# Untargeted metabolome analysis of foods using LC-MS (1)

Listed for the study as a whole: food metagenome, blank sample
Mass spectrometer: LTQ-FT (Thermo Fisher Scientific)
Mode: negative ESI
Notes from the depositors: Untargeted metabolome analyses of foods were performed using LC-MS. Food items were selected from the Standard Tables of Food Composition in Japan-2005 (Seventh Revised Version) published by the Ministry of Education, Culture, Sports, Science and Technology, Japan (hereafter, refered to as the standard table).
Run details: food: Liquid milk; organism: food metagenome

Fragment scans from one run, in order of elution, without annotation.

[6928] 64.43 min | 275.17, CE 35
m/z 257.166/100 259.235/5.

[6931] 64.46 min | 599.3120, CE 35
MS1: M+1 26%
m/z 223.095/7 241.135/68 267.219/5 292.862/5 315.152/77 419.423/100 449.046/10 544.924/7 553.003/11 554.135/4 555.230/5 569.295/5 582.021/9 584.876/5.

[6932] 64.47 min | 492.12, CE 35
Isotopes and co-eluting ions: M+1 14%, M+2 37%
m/z 295.292/7 445.414/15 454.219/52 455.200/27 456.193/100 457.348/5 474.204/5.

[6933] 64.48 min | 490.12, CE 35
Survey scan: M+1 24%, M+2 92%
m/z 444.371/4 452.458/3 454.190/100 471.443/3.

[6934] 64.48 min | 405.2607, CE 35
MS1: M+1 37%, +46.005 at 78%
m/z 233.285/6 241.182/5 249.198/5 251.234/7 289.354/30 325.277/10 341.273/29 343.336/94 351.415/7 359.277/20 361.313/100 369.318/32 370.088/8 387.270/17.

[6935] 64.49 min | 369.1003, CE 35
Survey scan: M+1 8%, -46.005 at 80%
m/z 323.189/100 325.250/2 350.749/13 351.415/11 353.173/4.

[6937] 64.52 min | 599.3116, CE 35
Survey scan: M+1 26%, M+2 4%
m/z 223.007/13 241.045/54 315.115/69 419.338/100 484.975/6 490.553/6 509.349/7 517.188/12 526.895/10 535.321/16 554.405/6 561.034/6 563.297/19 581.848/15.

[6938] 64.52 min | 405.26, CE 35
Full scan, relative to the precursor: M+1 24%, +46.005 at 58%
m/z 195.162/7 233.152/11 251.198/15 289.358/50 325.247/14 341.297/26 342.845/14 344.359/7 351.400/11 359.200/41 361.398/100 368.666/10 369.407/33 387.390/22.

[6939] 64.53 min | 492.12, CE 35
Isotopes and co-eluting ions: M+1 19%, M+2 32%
m/z 407.020/3 420.122/3 445.481/14 446.459/5 454.241/47 455.257/15 456.202/100.

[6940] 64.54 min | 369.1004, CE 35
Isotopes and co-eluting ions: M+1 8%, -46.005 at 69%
m/z 323.203/100 333.271/4 340.772/4 350.679/7 351.387/12.

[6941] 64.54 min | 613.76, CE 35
m/z 478.662/19 526.466/24 549.930/17 551.265/95 568.066/68 569.564/27 570.505/47 574.941/22 577.401/100 578.333/69 584.904/37 595.228/50 596.360/19 598.361/15.

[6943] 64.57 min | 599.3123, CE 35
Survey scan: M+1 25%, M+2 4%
m/z 241.112/85 315.110/100 333.041/10 335.269/3 353.144/10 419.294/100 437.445/6 502.141/3 531.240/9 555.262/10 563.276/8 579.623/6 581.540/4 582.205/5.
